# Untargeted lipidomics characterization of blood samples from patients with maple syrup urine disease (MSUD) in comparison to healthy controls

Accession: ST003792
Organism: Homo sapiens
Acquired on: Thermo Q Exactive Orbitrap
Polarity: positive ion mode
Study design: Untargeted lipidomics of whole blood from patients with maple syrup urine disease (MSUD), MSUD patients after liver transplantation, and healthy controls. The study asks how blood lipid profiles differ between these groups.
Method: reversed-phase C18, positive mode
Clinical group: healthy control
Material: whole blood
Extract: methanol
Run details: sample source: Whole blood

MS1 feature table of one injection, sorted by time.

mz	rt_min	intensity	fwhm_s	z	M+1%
253.1438	3.73	3.0e4	66	-	-
185.1175	3.73	2.9e4	60	-	-
791.5928	3.73	2.7e4	66	-	-
157.0862	3.73	2.6e4	63	-	-
263.0818	3.73	2.5e4	13	-	-
171.1572	3.73	2.4e4	68	-	-
478.4464	3.73	2.3e4	18	-	-
253.1802	3.73	2.2e4	9	-	-
429.2406	3.75	8.9e4	63	-	-
238.0932	3.75	7.7e4	90	-	-
427.3785	3.75	5.0e4	64	-	-
664.4575	3.75	4.4e4	62	-	-
333.3002	3.75	4.4e4	64	-	-
514.3768	3.75	4.3e4	21	-	-
239.1280	3.75	4.1e4	69	-	-
399.3473	3.75	4.1e4	51	-	-
369.1253	3.75	3.4e4	62	-	-
441.3942	3.75	3.2e4	62	-	-
167.1069	3.75	3.2e4	64	-	-
242.1390	3.75	2.9e4	66	-	-
342.3369	3.75	2.9e4	8	-	-
219.1747	3.75	2.7e4	51	-	-
300.2901	3.75	2.7e4	67	-	-
461.3634	3.75	2.7e4	33	-	-
199.1696	3.75	2.5e4	62	-	-
168.1579	3.75	2.4e4	73	-	-
950.9061	3.78	1.4e5	9	-	-
212.1284	3.78	3.3e4	67	-	-
455.4096	3.78	3.1e4	62	-	-
432.2388	3.78	3.1e4	63	-	-
210.0844	3.78	3.1e4	62	-	-
413.3630	3.78	2.9e4	59	-	-
299.2584	3.78	2.9e4	62	-	-
244.1911	3.78	2.8e4	63	-	-
260.1490	3.78	2.8e4	62	-	-
180.1385	3.78	2.7e4	67	-	-
496.4213	3.78	2.7e4	63	-	-
341.3055	3.80	4.0e4	66	-	-
672.5433	3.88	2.2e4	24	-	-
168.1021	3.91	2.2e5	92	-	-
344.2259	3.91	1.3e5	66	-	-
186.1127	3.91	1.1e5	96	-	-
196.0641	3.91	4.5e4	66	-	-
517.4316	3.91	3.4e4	56	-	-
359.2444	3.91	3.1e4	60	-	-
209.1175	3.91	3.1e4	66	-	-
562.9302	3.91	2.7e4	14	-	-
595.4978	3.91	2.5e4	55	-	-
258.1337	3.91	2.4e4	55	-	-
515.0084	3.91	2.0e4	13	-	-
165.0913	3.91	2.0e4	18	-	-
457.2715	3.91	1.9e4	22	-	-
200.1284	3.93	3.1e4	68	-	-
204.1233	3.93	1.9e4	10	-	-
282.2794	3.95	2.1e4	12	-	-
153.1469	3.95	1.8e4	13	-	-
385.3466	3.95	1.8e4	18	-	-
240.2282	4.04	3.4e4	35	-	-
500.3891	4.06	2.9e4	48	-	-
430.2443	4.06	2.8e4	59	-	-
245.1384	4.06	2.4e4	22	-	-
182.1421	4.06	2.3e4	17	-	-
171.0654	4.06	2.2e4	54	-	-
473.3607	4.06	2.2e4	25	-	-
486.3728	4.10	8.0e4	52	1	26
458.3412	4.10	7.9e4	52	-	-
429.2898	4.10	5.9e4	52	-	-
557.4721	4.10	2.7e4	45	-	-
267.2564	4.10	2.5e4	28	-	-
444.3263	4.10	2.2e4	20	-	-
216.1598	4.10	2.1e4	31	-	-
269.2112	4.10	2.0e4	9	-	-
166.0865	4.10	2.0e4	8	-	-
243.1594	4.10	1.9e4	16	-	-
330.2101	4.12	9.4e4	66	-	-
228.1598	4.12	5.6e4	67	-	-
444.4053	4.12	3.2e4	63	-	-
742.6198	4.12	2.2e4	24	-	-
228.2098	4.12	2.2e4	25	-	-
811.7576	4.12	2.1e4	14	-	-
646.4541	4.12	2.0e4	20	-	-
195.1021	4.15	2.3e4	45	-	-
144.1749	4.15	2.0e4	46	-	-
150.0270	4.15	2.0e4	35	-	-
169.1055	4.15	2.0e4	29	-	-
306.3005	4.15	1.9e4	17	-	-
203.0918	4.15	1.9e4	9	-	-
416.2155	4.15	1.8e4	7	-	-
358.2414	4.17	9.6e4	64	-	-
771.6029	4.17	2.7e4	45	-	-
586.5409	4.17	1.8e4	16	-	-
478.3711	4.19	2.3e4	38	-	-
684.3970	4.19	2.2e4	52	-	-
385.3317	4.19	2.1e4	22	-	-
551.4717	4.19	2.1e4	20	-	-
364.2569	4.21	2.4e4	54	-	-
451.3618	4.21	1.9e4	46	-	-
269.1386	4.21	1.8e4	10	-	-
352.3212	4.21	1.7e4	10	-	-
334.1864	4.23	1.8e4	9	-	-
812.6153	4.26	3.8e4	24	-	-
345.2289	4.26	3.1e4	64	-	-
811.6045	4.26	3.0e4	18	-	-
785.6508	4.26	3.0e4	22	-	-
215.1645	4.26	2.8e4	67	-	-
681.4846	4.26	2.2e4	25	-	-
254.1754	4.26	2.1e4	24	-	-
367.3362	4.26	2.1e4	13	-	-
685.2041	4.26	2.1e4	14	-	-
425.3626	4.26	2.1e4	37	-	-
306.1549	4.26	2.0e4	8	-	-
326.2541	4.26	1.8e4	8	-	-
214.1440	4.28	1.2e5	92	-	-
253.2408	4.28	3.1e4	60	-	-
204.0200	4.28	3.0e4	66	-	-
208.1335	4.28	2.1e4	25	-	-
274.1651	4.28	1.9e4	20	-	-
265.1432	4.28	1.9e4	20	-	-
156.1023	4.28	1.9e4	10	-	-
479.3359	4.28	1.7e4	31	-	-
576.3755	4.30	1.8e4	8	-	-
314.1471	4.30	1.8e4	16	-	-
165.0914	4.30	1.6e4	30	-	-
540.4471	4.32	2.1e4	37	-	-
632.4374	4.32	2.0e4	37	-	-
210.1492	4.32	2.0e4	34	-	-
688.4990	4.32	1.8e4	33	-	-
450.3414	4.34	3.1e4	58	-	-
470.3505	4.34	2.7e4	29	-	-
399.2512	4.34	2.3e4	31	-	-
269.2113	4.34	2.1e4	21	-	-
441.3726	4.39	2.9e4	51	-	-
551.4721	4.39	1.9e4	13	-	-
316.1944	4.41	2.7e4	59	-	-
461.3631	4.41	2.2e4	5	-	-
418.3896	4.41	1.8e4	10	-	-
758.2225	4.43	2.1e4	8	-	-
290.2694	4.43	1.9e4	20	-	-
406.3042	4.45	2.0e4	22	-	-
193.0067	4.47	2.1e4	48	-	-
409.2718	4.47	2.0e4	22	-	-
263.1453	4.47	1.9e4	14	-	-
153.1470	4.47	1.8e4	20	-	-
184.1335	4.47	1.6e4	8	-	-
290.0818	4.50	6.1e4	72	-	-
835.6189	4.50	2.4e4	54	-	-
639.5253	4.50	2.2e4	31	-	-
815.6318	4.50	2.0e4	18	-	-
297.2427	4.52	2.2e4	22	-	-
311.2948	4.52	2.1e4	21	-	-
348.2020	4.52	2.0e4	14	-	-
254.1754	4.52	1.9e4	18	-	-
274.1649	4.52	1.8e4	13	-	-
267.1597	4.54	1.6e4	16	-	-
536.3903	4.56	2.9e4	14	-	-
265.1434	4.56	2.2e4	35	-	-
198.1128	4.56	2.1e4	52	-	-
444.3263	4.56	1.8e4	13	-	-
133.1419	4.56	1.7e4	9	-	-
265.1688	4.56	1.7e4	16	-	-
232.1736	4.58	2.0e4	29	-	-
204.1233	4.58	1.9e4	17	-	-
457.3208	4.61	3.6e4	52	-	-
477.3698	4.61	3.4e4	55	-	-
727.5765	4.61	3.0e4	60	-	-
351.0020	4.61	2.7e4	35	-	-
825.7738	4.61	2.6e4	21	-	-
562.9300	4.61	2.4e4	27	-	-
195.1859	4.61	2.4e4	48	-	-
742.6193	4.61	2.0e4	26	-	-
576.3748	4.61	1.7e4	13	-	-
472.3573	4.63	9.5e4	52	1	23
450.3584	4.63	6.2e4	68	-	-
163.1695	4.63	3.3e4	33	-	-
628.9592	4.63	2.4e4	25	-	-
414.2706	4.63	2.2e4	33	-	-
531.4460	4.63	2.2e4	5	-	-
602.4286	4.63	2.1e4	13	-	-
512.4166	4.63	2.1e4	33	-	-
409.2718	4.63	2.0e4	8	-	-
311.1043	4.63	2.0e4	17	-	-
590.3908	4.63	2.0e4	26	-	-
480.9273	4.63	1.9e4	12	-	-
789.6192	4.63	1.9e4	12	-	-
239.1756	4.63	1.7e4	25	-	-
443.3055	4.65	5.3e4	50	-	-
902.6779	4.65	2.6e4	60	-	-
247.0510	4.67	7.1e4	68	-	-
218.9436	4.67	2.7e4	33	-	-
515.0085	4.67	2.6e4	29	-	-
580.4173	4.67	2.3e4	45	-	-
136.9404	4.67	2.1e4	35	-	-
586.5413	4.67	1.9e4	9	-	-
269.1752	4.67	1.8e4	5	-	-
354.2770	4.69	2.9e4	55	-	-
216.1598	4.69	2.1e4	10	-	-
306.1550	4.69	1.6e4	13	-	-
271.0509	4.71	3.4e4	67	-	-
516.2092	4.74	8.7e4	66	1	30
323.0978	4.76	3.0e5	9	1	14
